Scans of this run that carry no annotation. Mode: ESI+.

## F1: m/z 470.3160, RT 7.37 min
{"mz": [83.0854, 89.0584, 93.0707, 133.0877, 154.1623, 168.1063, 177.1046, 188.1068, 232.1232, 239.2398, 250.2512, 257.1730, 267.1492, 283.2629, 284.2664, 421.2391, 437.1543, 470.3165],
 "intensity": [3, 7, 3, 10, 4, 3, 3, 6, 3, 10, 4, 4, 4, 100, 18, 6, 3, 8]}

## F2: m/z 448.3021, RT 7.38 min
{"mz": [123.1176, 133.0877, 136.0717, 177.1101, 209.1718, 221.2308, 222.1339, 227.2031, 233.1372, 239.2398, 255.2364, 281.2449, 283.2631, 284.2676, 311.2291, 411.2947, 420.2657, 443.2587],
 "intensity": [7, 14, 6, 7, 6, 8, 8, 8, 6, 10, 9, 6, 100, 25, 6, 7, 11, 6]}

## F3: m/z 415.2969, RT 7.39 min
{"mz": [85.1035, 87.0434, 89.0580, 133.0573, 133.0854, 135.1017, 137.1319, 147.1177, 150.0588, 150.9668, 176.1535, 177.1116, 207.0426, 239.2342, 243.1535, 283.2632, 296.1898, 356.3043],
 "intensity": [5, 7, 16, 4, 32, 5, 4, 6, 9, 5, 5, 20, 5, 8, 5, 100, 15, 4]}

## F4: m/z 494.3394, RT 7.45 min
{"mz": [87.0427, 89.0575, 115.0665, 133.0843, 135.1154, 155.0930, 171.0117, 177.1126, 199.1234, 255.2317, 275.1230, 283.2232, 283.2624, 284.2648, 309.2772, 310.2830, 342.2471, 465.3824],
 "intensity": [13, 9, 9, 13, 5, 7, 6, 12, 13, 14, 6, 6, 100, 33, 32, 15, 5, 5]}

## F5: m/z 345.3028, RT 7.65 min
{"mz": [211.1400, 223.1654, 283.2629, 284.2615, 302.2857, 343.2152],
 "intensity": [6, 5, 100, 19, 7, 10]}

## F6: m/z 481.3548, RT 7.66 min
{"mz": [87.0446, 89.0594, 95.0825, 98.9843, 133.0860, 135.1018, 199.1278, 203.1307, 210.1103, 245.2270, 254.1479, 282.2853, 310.2772, 338.2867, 349.2643, 362.7169, 463.2671, 481.3514],
 "intensity": [4, 3, 2, 2, 2, 3, 3, 3, 4, 3, 5, 2, 2, 3, 2, 2, 2, 100]}

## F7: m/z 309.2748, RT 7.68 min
{"mz": [97.1011, 123.1210, 171.1338, 200.8852, 209.1102, 241.2023, 268.2966, 271.8979, 290.8916, 292.2526, 298.8786],
 "intensity": [100, 94, 82, 53, 59, 65, 74, 53, 53, 88, 59]}

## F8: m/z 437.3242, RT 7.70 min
{"mz": [80.0537, 98.9833, 101.0517, 112.9598, 120.0796, 144.9317, 175.0857, 235.2440, 267.1695, 362.1912, 417.3818, 420.2315, 435.1738, 435.3114, 437.3258],
 "intensity": [1, 35, 2, 2, 2, 1, 1, 1, 1, 1, 2, 1, 1, 4, 100]}

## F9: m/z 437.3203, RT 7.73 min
{"mz": [98.9838, 116.9965, 123.1145, 133.0837, 193.0252, 199.1675, 215.1653, 218.0359, 229.2031, 287.7948, 309.2818, 341.2848, 365.8516, 405.2041, 407.0175, 407.9636, 413.1993, 437.3220],
 "intensity": [96, 6, 3, 4, 3, 5, 3, 5, 4, 4, 4, 4, 3, 3, 3, 3, 3, 100]}

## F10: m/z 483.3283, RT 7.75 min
{"mz": [111.1193, 115.0784, 118.0950, 131.0897, 175.1364, 181.1207, 202.1416, 210.0712, 228.9883, 231.0779, 233.1738, 330.9499, 437.1321, 480.1831, 480.5565, 481.2845, 481.3529, 483.3289],
 "intensity": [10, 7, 5, 6, 10, 8, 7, 8, 9, 8, 6, 6, 7, 8, 7, 9, 62, 100]}

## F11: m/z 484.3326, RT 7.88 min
{"mz": [81.0689, 85.1020, 89.0555, 95.0834, 133.0843, 135.1129, 157.1567, 188.0943, 210.1131, 217.0812, 227.2034, 267.2735, 311.2954, 312.2986, 313.3000, 351.2038, 419.2351, 449.1015],
 "intensity": [7, 3, 3, 4, 6, 3, 3, 4, 5, 3, 3, 12, 100, 23, 3, 5, 4, 3]}

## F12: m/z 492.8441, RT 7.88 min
{"mz": [81.0684, 85.0994, 87.0433, 89.0586, 95.0849, 97.1013, 107.0679, 109.1019, 133.0851, 146.0944, 155.0981, 177.1124, 221.1372, 267.2751, 311.2941, 312.2982, 353.2155, 355.3214],
 "intensity": [1, 2, 2, 19, 2, 2, 2, 2, 17, 2, 2, 9, 3, 2, 100, 13, 2, 1]}

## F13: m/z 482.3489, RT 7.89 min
{"mz": [83.0829, 89.0617, 95.0844, 137.1309, 144.0731, 166.0927, 173.1481, 188.0999, 232.1354, 267.2694, 283.1667, 311.2946, 312.2979, 351.7053, 365.7685, 421.2313, 426.3201, 463.4050],
 "intensity": [5, 4, 3, 3, 6, 6, 3, 5, 3, 7, 3, 100, 22, 2, 2, 3, 2, 3]}

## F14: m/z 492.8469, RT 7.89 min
{"mz": [80.0522, 89.0605, 102.0652, 123.1165, 133.0844, 146.0931, 175.0990, 177.1118, 185.1227, 191.1771, 199.1336, 221.1380, 243.1537, 267.2700, 297.2779, 311.2960, 312.2970, 313.3056],
 "intensity": [5, 13, 4, 2, 16, 2, 3, 8, 3, 2, 3, 4, 5, 4, 2, 100, 16, 3]}

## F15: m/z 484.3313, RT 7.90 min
{"mz": [81.0664, 89.0589, 95.0875, 133.0846, 166.0907, 167.1977, 177.1143, 185.1358, 267.2746, 276.1430, 311.2938, 312.2949, 313.2981, 347.2866, 399.2464, 421.2604, 441.3259, 481.3456],
 "intensity": [3, 6, 3, 5, 5, 3, 3, 3, 7, 4, 100, 28, 7, 4, 3, 2, 2, 5]}

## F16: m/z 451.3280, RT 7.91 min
{"mz": [89.0590, 95.0862, 97.1038, 98.9835, 124.0797, 133.0833, 134.0881, 155.0951, 177.1139, 183.1723, 221.1450, 222.1415, 227.2007, 267.2649, 311.2939, 312.2952, 313.3042, 327.2041],
 "intensity": [49, 5, 4, 7, 8, 21, 4, 4, 8, 4, 5, 3, 4, 4, 100, 27, 6, 5]}

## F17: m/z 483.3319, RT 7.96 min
{"mz": [83.0825, 151.0756, 153.1247, 157.9683, 193.0470, 245.1884, 289.2136, 311.2935, 321.0837, 391.2589, 409.3513, 431.7565, 466.3742, 480.4561, 481.1590, 481.2521, 481.3195, 483.3267],
 "intensity": [8, 11, 10, 9, 9, 10, 7, 8, 9, 7, 10, 7, 8, 9, 10, 8, 8, 100]}

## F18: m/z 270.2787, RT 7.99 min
{"mz": [152.0561, 270.2782],
 "intensity": [9, 100]}

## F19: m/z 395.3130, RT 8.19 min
{"mz": [81.0706, 90.0548, 143.9872, 185.1148, 255.1421, 256.9614, 278.2099, 392.9380, 395.3181],
 "intensity": [11, 6, 5, 7, 6, 5, 7, 5, 100]}

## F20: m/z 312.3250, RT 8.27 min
{"mz": [109.1034, 123.1113, 151.1303, 169.1166, 239.1624, 266.9403, 268.3006, 270.2821],
 "intensity": [88, 68, 76, 65, 100, 94, 53, 71]}

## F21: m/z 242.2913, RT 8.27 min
{"mz": [85.1006, 100.1220, 117.0873, 135.9689, 141.1268, 182.1944, 185.0988],
 "intensity": [100, 21, 25, 28, 24, 23, 25]}

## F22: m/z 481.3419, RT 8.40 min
{"mz": [87.0431, 109.1050, 113.0552, 117.0898, 178.1641, 202.0200, 223.1676, 265.1949, 283.1692, 304.7528, 344.1617, 358.3379, 429.2351, 468.1695, 481.3486],
 "intensity": [14, 9, 7, 9, 7, 5, 8, 5, 7, 11, 8, 11, 7, 5, 100]}

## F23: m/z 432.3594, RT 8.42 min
{"mz": [83.0875, 98.9833, 109.0651, 116.9962, 133.0846, 147.0827, 155.0172, 165.0909, 166.9813, 180.9769, 191.1040, 192.1080, 211.0011, 214.0066, 230.9803, 239.0579, 283.2654, 325.3133],
 "intensity": [6, 100, 5, 9, 6, 6, 5, 5, 5, 9, 32, 6, 11, 5, 5, 5, 5, 10]}

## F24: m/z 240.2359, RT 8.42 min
{"mz": [83.0856, 89.0562, 114.9611, 127.0726, 133.0815, 138.0323, 179.1054, 191.1082],
 "intensity": [40, 76, 67, 48, 60, 76, 100, 55]}

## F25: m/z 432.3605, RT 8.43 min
{"mz": [83.0844, 98.9831, 110.1040, 116.9994, 143.1169, 157.1213, 165.0843, 178.9978, 188.0821, 191.1062, 194.9956, 213.0156, 217.0101, 231.1386, 277.2126, 311.2910, 395.3650, 430.3631],
 "intensity": [6, 100, 8, 9, 6, 9, 8, 6, 6, 32, 8, 8, 7, 10, 6, 7, 5, 6]}

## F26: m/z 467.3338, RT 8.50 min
{"mz": [125.1308, 133.0751, 134.0624, 191.1771, 239.1477, 372.8013, 409.2204, 447.3925, 462.2226, 465.4223, 467.3376],
 "intensity": [9, 11, 7, 9, 7, 8, 7, 7, 15, 7, 100]}

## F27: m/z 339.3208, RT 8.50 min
{"mz": [83.0864, 97.0990, 114.0922, 121.1102, 123.1182, 125.0989, 128.1055, 139.1149, 149.1330, 153.0307, 153.1590, 156.1422, 170.1555, 247.2143, 282.2795, 321.3139, 322.3309, 337.3218],
 "intensity": [77, 69, 38, 50, 31, 47, 22, 46, 41, 34, 28, 47, 100, 22, 26, 88, 26, 31]}

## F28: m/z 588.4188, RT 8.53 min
{"mz": [87.0411, 115.0798, 117.0900, 133.0880, 151.1528, 157.1197, 174.9248, 175.1326, 197.1201, 199.1730, 215.1329, 227.2001, 233.1719, 311.2986, 398.2554, 585.4326, 586.0576, 586.4447],
 "intensity": [15, 13, 12, 9, 6, 6, 7, 9, 6, 8, 9, 100, 10, 12, 7, 42, 14, 26]}

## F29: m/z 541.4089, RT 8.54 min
{"mz": [87.0443, 115.0751, 135.1174, 142.0277, 152.1032, 160.9117, 200.1319, 233.1710, 253.9594, 281.2971, 284.2918, 299.3102, 300.3051, 375.2101, 421.3323, 505.7994, 538.5463, 541.4093],
 "intensity": [17, 8, 9, 9, 7, 8, 8, 7, 7, 10, 8, 9, 10, 7, 7, 8, 13, 100]}

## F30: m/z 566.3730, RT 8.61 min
{"mz": [117.0594, 171.1322, 175.1339, 227.1989, 228.2009, 231.0790, 240.0018, 251.1774, 257.1776, 281.2970, 282.2753, 283.2703, 299.2964, 310.3117, 311.2990, 481.3729, 564.4077, 566.3690],
 "intensity": [14, 11, 22, 39, 10, 7, 7, 10, 7, 10, 19, 13, 11, 14, 14, 7, 24, 100]}

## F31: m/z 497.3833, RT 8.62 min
{"mz": [87.0409, 98.9850, 99.0784, 109.0892, 116.9962, 185.1164, 227.2003, 240.9885, 271.2578, 285.1599, 357.7032, 433.3485, 434.3186, 494.2252, 494.5628, 495.2887, 495.5690, 497.3791],
 "intensity": [7, 6, 5, 7, 6, 8, 6, 5, 10, 9, 5, 8, 6, 5, 60, 5, 18, 100]}

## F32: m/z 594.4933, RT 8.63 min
{"mz": [87.0420, 95.0806, 117.0897, 146.1027, 177.1155, 195.1515, 233.1840, 310.3076, 311.2922, 327.3375, 329.3300, 339.3271, 340.3297, 341.3383, 577.4785, 578.4747, 591.6970, 594.4982],
 "intensity": [16, 6, 38, 7, 7, 12, 8, 8, 11, 17, 8, 100, 46, 7, 24, 7, 7, 29]}

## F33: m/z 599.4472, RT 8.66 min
{"mz": [81.0301, 87.0430, 101.0925, 117.0900, 173.1494, 175.1344, 185.1348, 199.1770, 203.1262, 214.1556, 227.2046, 231.2056, 233.1760, 277.2088, 561.4041, 596.3964, 597.4333, 599.4515],
 "intensity": [8, 9, 4, 7, 9, 4, 2, 2, 5, 6, 5, 3, 4, 2, 2, 4, 100, 79]}

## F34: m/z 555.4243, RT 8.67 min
{"mz": [101.0564, 117.0867, 123.1182, 172.0222, 175.1393, 203.1275, 215.8914, 279.2775, 280.2639, 307.0747, 309.2176, 332.2607, 376.0555, 397.2495, 439.2541, 552.4431, 553.3891, 555.4249],
 "intensity": [4, 3, 5, 3, 4, 4, 3, 4, 3, 3, 3, 3, 4, 3, 3, 4, 3, 100]}

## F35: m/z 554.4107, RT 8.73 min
{"mz": [81.0349, 87.0417, 99.0878, 150.1296, 166.1266, 175.0988, 175.1316, 186.1251, 201.1795, 204.1561, 215.1501, 227.2066, 231.1532, 233.1676, 262.2038, 551.5156, 552.5238, 554.4134],
 "intensity": [11, 10, 12, 9, 9, 15, 30, 12, 12, 14, 14, 11, 9, 18, 10, 11, 14, 100]}

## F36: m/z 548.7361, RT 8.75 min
{"mz": [108.0875, 115.0764, 116.0784, 117.0915, 137.1078, 146.1116, 175.1343, 199.1691, 204.1562, 227.1983, 231.1576, 233.1719, 262.1974, 291.2189, 407.2986, 419.2832, 465.3425, 546.3879],
 "intensity": [14, 7, 6, 100, 10, 18, 87, 14, 6, 11, 7, 35, 6, 13, 6, 6, 9, 7]}

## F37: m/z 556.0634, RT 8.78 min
{"mz": [81.0308, 87.0460, 101.0988, 115.0759, 117.0906, 175.1340, 186.1255, 215.1435, 227.1951, 233.1771, 291.2237, 313.2063, 331.2039, 553.4061, 553.4816, 554.4117, 554.4779, 554.5540],
 "intensity": [8, 18, 12, 10, 100, 30, 32, 32, 8, 40, 18, 12, 13, 99, 8, 58, 8, 8]}

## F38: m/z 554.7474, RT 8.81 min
{"mz": [79.0246, 81.0297, 99.0792, 108.0848, 115.0745, 117.0912, 137.1055, 175.1321, 186.1279, 205.1571, 215.1492, 224.1672, 227.2021, 233.1746, 291.2158, 293.2047, 299.7273, 375.3800],
 "intensity": [7, 30, 14, 30, 11, 100, 8, 35, 14, 7, 23, 13, 9, 23, 9, 7, 7, 7]}

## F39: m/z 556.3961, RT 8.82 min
{"mz": [81.0331, 100.0832, 101.0943, 115.0740, 117.0904, 133.1037, 175.1327, 176.1346, 186.1236, 215.1429, 233.1746, 291.2124, 313.1996, 315.3010, 429.2806, 553.3546, 553.3997, 554.4056],
 "intensity": [20, 10, 17, 15, 100, 12, 39, 14, 32, 20, 45, 8, 10, 12, 9, 9, 13, 9]}

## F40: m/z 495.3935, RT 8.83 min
{"mz": [98.9844, 157.1269, 170.1985, 185.1314, 197.1370, 227.1964, 255.2345, 267.1730, 268.1769, 271.2064, 277.7344, 283.1394, 435.3663, 436.3667, 457.3394, 457.8629, 492.4089, 493.5445],
 "intensity": [100, 6, 6, 5, 4, 6, 4, 12, 4, 4, 5, 4, 10, 10, 8, 5, 4, 6]}

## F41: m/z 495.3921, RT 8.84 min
{"mz": [80.9719, 87.0454, 98.9833, 115.0716, 116.9952, 117.0897, 177.1126, 243.2892, 267.1644, 268.1801, 285.1784, 340.2949, 383.3525, 433.0048, 435.3573, 436.3673, 457.3358, 493.5388],
 "intensity": [6, 11, 100, 6, 4, 4, 4, 5, 9, 5, 4, 6, 5, 4, 27, 4, 5, 10]}

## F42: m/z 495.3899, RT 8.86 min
{"mz": [89.0581, 98.9826, 103.0712, 111.9936, 119.0593, 155.0108, 169.0469, 214.0566, 226.2688, 267.1706, 311.2881, 412.7195, 421.2372, 435.3625, 435.4090, 435.4918, 436.3688, 457.3362],
 "intensity": [6, 100, 6, 6, 5, 5, 5, 5, 5, 16, 6, 8, 5, 22, 6, 7, 6, 13]}

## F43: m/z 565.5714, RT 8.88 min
{"mz": [117.0880, 175.1316, 244.1654, 281.2910, 282.2812, 283.2580, 283.2825, 284.2731, 299.3009, 300.3085, 310.3116, 311.3108, 327.3351, 435.3622, 562.3331, 563.3347, 563.3758, 565.5697],
 "intensity": [64, 37, 15, 18, 75, 34, 22, 11, 16, 17, 70, 24, 21, 19, 14, 10, 16, 100]}

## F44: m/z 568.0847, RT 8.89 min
{"mz": [101.0955, 117.0894, 175.1330, 227.1993, 233.1706, 281.2963, 282.2793, 283.2854, 292.2283, 299.3043, 309.2230, 309.3251, 310.3105, 311.3128, 327.3341, 328.3377, 565.5678, 566.5734],
 "intensity": [10, 35, 38, 15, 25, 23, 100, 25, 10, 25, 10, 20, 53, 27, 26, 18, 59, 36]}

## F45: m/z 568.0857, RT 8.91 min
{"mz": [87.0435, 115.0735, 117.0900, 146.1128, 175.1351, 233.1750, 281.2966, 282.2784, 283.2827, 291.2189, 310.2683, 310.3112, 311.3093, 312.3170, 327.3410, 565.5007, 565.5710, 566.5646],
 "intensity": [9, 14, 54, 23, 17, 28, 12, 100, 19, 12, 9, 75, 9, 10, 7, 9, 58, 32]}

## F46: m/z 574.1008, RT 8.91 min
{"mz": [87.0453, 88.9977, 101.0956, 108.0880, 117.0902, 175.1325, 176.1343, 186.1255, 204.1530, 215.1451, 262.1725, 265.2698, 273.2000, 291.2198, 369.2941, 445.2697, 571.4241, 572.4208],
 "intensity": [10, 11, 20, 13, 100, 27, 10, 26, 10, 10, 10, 9, 18, 19, 12, 13, 14, 13]}

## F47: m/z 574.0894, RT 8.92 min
{"mz": [81.0316, 99.0798, 117.0907, 130.0951, 137.1116, 146.1120, 175.1340, 186.1243, 204.1532, 215.1494, 233.1744, 234.1740, 235.1612, 255.0068, 291.2202, 299.2183, 407.2957, 571.4211],
 "intensity": [36, 10, 100, 11, 11, 14, 98, 29, 32, 11, 34, 21, 11, 13, 17, 13, 14, 28]}

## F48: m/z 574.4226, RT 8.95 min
{"mz": [81.0321, 87.0429, 117.0904, 146.1100, 159.1352, 173.1803, 175.1320, 186.1243, 204.1549, 215.1433, 233.1714, 234.1826, 244.1565, 273.1947, 291.2139, 389.2642, 571.4168, 572.0322],
 "intensity": [14, 9, 100, 10, 7, 7, 45, 37, 8, 21, 16, 8, 17, 7, 10, 9, 15, 8]}

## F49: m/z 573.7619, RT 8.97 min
{"mz": [81.0292, 97.1094, 117.0902, 157.1106, 166.1267, 175.1323, 176.1381, 186.1209, 233.1754, 234.1762, 244.1669, 259.8481, 273.1864, 291.2202, 367.3555, 389.2529, 407.3049, 571.4230],
 "intensity": [15, 10, 90, 11, 14, 100, 11, 28, 17, 14, 19, 18, 11, 12, 22, 12, 13, 17]}

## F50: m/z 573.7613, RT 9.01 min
{"mz": [81.0292, 97.0656, 99.0810, 108.0847, 117.0904, 157.1247, 175.1335, 176.1315, 186.1226, 215.1469, 244.1667, 255.1601, 259.8539, 291.2120, 337.2391, 349.2621, 371.2378, 572.0297],
 "intensity": [17, 12, 19, 19, 100, 17, 89, 15, 64, 43, 11, 12, 16, 39, 14, 21, 14, 17]}

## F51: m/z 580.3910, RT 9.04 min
{"mz": [81.0333, 87.0432, 117.0888, 175.1309, 186.1239, 198.9076, 233.1791, 282.2767, 283.2638, 309.3280, 310.3088, 323.3011, 324.2902, 325.2893, 371.7460, 449.3029, 578.4105, 580.3902],
 "intensity": [15, 11, 20, 18, 20, 31, 19, 31, 16, 15, 26, 22, 21, 13, 13, 12, 14, 100]}

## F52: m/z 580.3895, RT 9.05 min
{"mz": [99.0806, 121.0798, 152.8809, 155.1108, 175.1286, 215.1448, 225.0748, 255.2343, 282.2757, 296.2607, 302.1988, 310.3036, 323.3099, 324.2860, 389.2378, 438.2969, 577.9778, 580.3881],
 "intensity": [10, 11, 14, 10, 10, 18, 10, 17, 16, 14, 12, 12, 13, 18, 21, 12, 11, 100]}

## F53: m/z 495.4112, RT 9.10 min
{"mz": [81.0284, 98.9835, 177.1135, 267.1760, 283.1694, 284.2597, 302.8240, 309.1837, 327.1972, 369.3504, 433.7463, 435.3499, 435.3857, 436.3627, 457.3430, 458.3457, 479.3523, 493.5577],
 "intensity": [6, 100, 6, 44, 6, 6, 6, 6, 15, 6, 7, 20, 14, 15, 31, 6, 8, 6]}

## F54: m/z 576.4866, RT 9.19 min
{"mz": [117.0891, 121.0632, 171.1474, 185.0949, 185.1552, 199.1725, 227.2010, 228.2060, 236.9319, 255.2318, 256.2364, 296.2705, 315.1670, 447.2498, 449.3205, 560.4550, 573.4747, 574.3582],
 "intensity": [5, 6, 7, 6, 5, 11, 100, 20, 8, 15, 5, 5, 6, 6, 7, 6, 6, 18]}

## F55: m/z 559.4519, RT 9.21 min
{"mz": [123.0922, 124.0867, 125.0886, 171.1287, 175.1322, 177.1680, 185.1134, 199.1715, 203.1350, 227.2004, 228.1995, 233.1910, 288.8226, 308.2155, 360.3096, 447.3576, 496.8753, 557.3686],
 "intensity": [10, 24, 13, 13, 8, 7, 10, 14, 10, 100, 37, 10, 8, 8, 8, 8, 7, 10]}

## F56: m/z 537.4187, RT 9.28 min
{"mz": [87.0423, 198.9076, 199.9084, 203.1273, 230.2529, 249.1369, 254.2170, 256.2582, 281.3002, 282.2802, 283.2891, 285.3400, 299.3056, 300.3118, 301.3147, 345.0452, 475.2661, 537.4166],
 "intensity": [20, 9, 5, 8, 6, 5, 5, 10, 17, 100, 8, 5, 11, 5, 6, 6, 5, 39]}

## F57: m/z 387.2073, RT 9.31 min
{"mz": [175.1104, 328.2783, 339.3419, 341.1998, 345.2369, 371.2295, 385.2221, 385.2626, 385.2966],
 "intensity": [17, 23, 56, 100, 22, 17, 22, 42, 30]}

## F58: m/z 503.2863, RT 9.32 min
{"mz": [147.1119, 151.0940, 161.1329, 175.1330, 185.1583, 216.1859, 287.1460, 304.2087, 311.2889, 317.7993, 353.2421, 419.2959, 457.2739, 501.2974, 501.3426, 503.2830],
 "intensity": [8, 10, 8, 8, 6, 8, 10, 7, 7, 7, 7, 6, 21, 9, 12, 100]}

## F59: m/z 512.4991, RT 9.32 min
{"mz": [80.9744, 85.1023, 86.1036, 97.0982, 98.9822, 133.0840, 172.0852, 195.1388, 233.1703, 242.2845, 270.2898, 425.7263, 429.2385, 479.4111, 492.4756, 496.5153, 509.3246, 510.4045],
 "intensity": [35, 43, 37, 37, 100, 48, 43, 35, 48, 29, 39, 39, 37, 31, 44, 47, 32, 61]}

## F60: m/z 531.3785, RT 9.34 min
{"mz": [85.1003, 91.0457, 100.0763, 137.1245, 169.1254, 177.1208, 203.0324, 238.9930, 242.2880, 247.8607, 273.2178, 324.2469, 483.3534, 503.2875, 516.5956, 529.3276, 529.4226, 531.3860],
 "intensity": [10, 10, 7, 7, 7, 7, 9, 6, 10, 15, 13, 11, 9, 7, 7, 7, 9, 100]}

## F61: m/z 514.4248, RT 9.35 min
{"mz": [82.0327, 83.0833, 84.0441, 98.9825, 111.0648, 252.0939, 256.2658, 270.2624, 270.2852, 290.8315, 435.3617, 471.3385, 494.4863, 495.4935, 512.3694, 512.4007, 512.4976, 514.4285],
 "intensity": [11, 15, 34, 32, 10, 9, 14, 17, 22, 10, 14, 9, 15, 13, 9, 10, 43, 100]}

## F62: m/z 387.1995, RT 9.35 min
{"mz": [80.0573, 114.0897, 270.1270, 282.0442, 293.0617, 338.3374, 341.1879, 371.2216, 385.2536, 385.3364, 387.1985],
 "intensity": [5, 8, 6, 4, 4, 6, 4, 6, 11, 10, 100]}

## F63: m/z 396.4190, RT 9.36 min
{"mz": [128.1394, 187.1566, 200.1971, 203.1282, 227.2054, 229.2337, 257.1050, 299.1791, 326.3455, 327.2742, 335.2877, 357.2674, 379.3427, 394.3453, 396.4213],
 "intensity": [4, 6, 7, 4, 5, 8, 4, 10, 6, 4, 5, 4, 6, 10, 100]}

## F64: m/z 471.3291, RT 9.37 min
{"mz": [248.2030, 307.1116, 329.1650, 347.1865, 381.1808, 385.2780, 405.1750, 414.7870, 423.3263, 428.2748, 467.2616, 468.3756, 468.4275, 469.3020, 469.3343, 469.4069, 471.3291],
 "intensity": [6, 5, 5, 7, 9, 7, 7, 7, 6, 11, 9, 6, 5, 5, 9, 8, 100]}

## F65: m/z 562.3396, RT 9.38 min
{"mz": [87.0453, 123.1188, 124.0793, 133.0874, 149.1290, 211.8122, 237.1099, 263.1365, 282.2791, 299.3084, 309.3268, 310.3112, 311.3045, 327.3423, 362.3260, 457.2790, 559.3850, 560.3820],
 "intensity": [8, 10, 9, 8, 9, 8, 8, 8, 100, 17, 31, 76, 19, 15, 9, 12, 38, 33]}

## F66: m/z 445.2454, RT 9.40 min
{"mz": [140.0415, 178.0260, 187.0956, 265.2172, 273.2214, 280.2833, 297.1966, 300.1573, 327.3012, 385.3914, 399.2411, 400.2436, 403.3133, 403.3764, 429.3414, 443.2953, 443.3313, 445.2407],
 "intensity": [7, 8, 7, 5, 9, 4, 5, 5, 6, 7, 16, 7, 7, 5, 5, 38, 37, 100]}

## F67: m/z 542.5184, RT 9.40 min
{"mz": [81.0319, 87.0411, 97.1034, 159.1368, 213.9946, 244.1595, 247.1989, 252.2653, 267.0302, 270.2766, 271.2838, 283.2835, 284.2876, 506.4838, 524.4995, 525.5081, 540.2938, 542.5161],
 "intensity": [9, 19, 17, 9, 10, 9, 9, 33, 9, 23, 8, 15, 11, 8, 58, 29, 13, 100]}

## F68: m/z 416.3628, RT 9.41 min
{"mz": [95.0887, 108.0873, 119.0858, 121.0675, 133.0649, 149.0875, 150.0733, 151.0720, 152.0777, 180.8676, 191.1047, 205.1178, 258.1760, 369.3590, 397.2681, 414.2495, 414.3227, 416.3652],
 "intensity": [7, 11, 8, 8, 5, 8, 6, 53, 14, 6, 14, 6, 5, 6, 8, 6, 5, 100]}

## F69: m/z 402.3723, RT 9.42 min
{"mz": [94.0402, 111.1254, 120.0884, 123.1189, 129.1091, 135.1175, 136.1208, 175.1480, 244.2064, 281.1755, 329.1868, 357.9754, 385.3892, 399.3030, 400.2538, 400.3048, 400.3683, 402.3743],
 "intensity": [13, 7, 11, 12, 5, 16, 7, 7, 8, 9, 8, 7, 8, 5, 6, 15, 9, 100]}

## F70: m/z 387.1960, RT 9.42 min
{"mz": [87.0429, 149.0490, 151.1454, 223.0653, 236.0015, 283.1504, 326.2993, 339.3463, 341.1862, 342.1871, 371.2167, 385.2549, 385.3632, 387.1984],
 "intensity": [8, 8, 5, 8, 7, 6, 5, 17, 14, 7, 6, 21, 10, 100]}

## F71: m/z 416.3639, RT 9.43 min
{"mz": [91.0536, 123.0800, 149.0970, 149.8794, 150.0669, 150.9446, 151.0743, 153.0833, 179.0990, 180.1087, 191.1057, 192.1105, 206.1340, 233.1481, 267.2342, 340.1725, 413.2866, 416.3628],
 "intensity": [8, 8, 8, 7, 11, 9, 98, 8, 8, 8, 13, 8, 8, 7, 6, 8, 6, 100]}

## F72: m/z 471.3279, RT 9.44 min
{"mz": [81.0671, 119.0841, 121.0650, 129.9600, 198.1481, 201.7771, 246.1336, 331.1852, 370.6929, 373.9642, 383.1128, 453.3268, 469.4073, 471.3298],
 "intensity": [11, 8, 9, 7, 10, 12, 6, 10, 12, 6, 5, 5, 6, 100]}

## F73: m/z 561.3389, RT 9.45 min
{"mz": [84.0430, 89.0608, 117.0893, 124.0869, 139.1455, 281.2945, 282.2798, 283.2866, 299.3055, 310.3103, 457.2792, 473.2751, 515.3125, 544.5138, 545.5399, 558.4158, 559.3840, 559.8240],
 "intensity": [7, 8, 10, 27, 8, 25, 37, 8, 10, 60, 13, 10, 16, 7, 12, 11, 100, 8]}

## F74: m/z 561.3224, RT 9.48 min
{"mz": [84.0426, 124.0842, 213.0956, 264.2661, 282.2839, 289.2249, 309.3235, 310.3127, 327.3366, 347.2436, 457.2716, 515.3052, 515.3368, 558.3599, 559.0512, 559.3788, 559.5148, 561.3270],
 "intensity": [6, 31, 6, 7, 41, 7, 7, 21, 11, 7, 9, 7, 8, 7, 6, 100, 17, 60]}

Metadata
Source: Homo sapiens
Mass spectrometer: maXis impact HD
Material: stool (fecal swab)
Method: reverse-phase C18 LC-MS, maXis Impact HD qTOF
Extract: 90% ethanol-water
Dataset: American Gut Phase 1 - Metabolomics
Tags: human, stool, fecal, metabolome
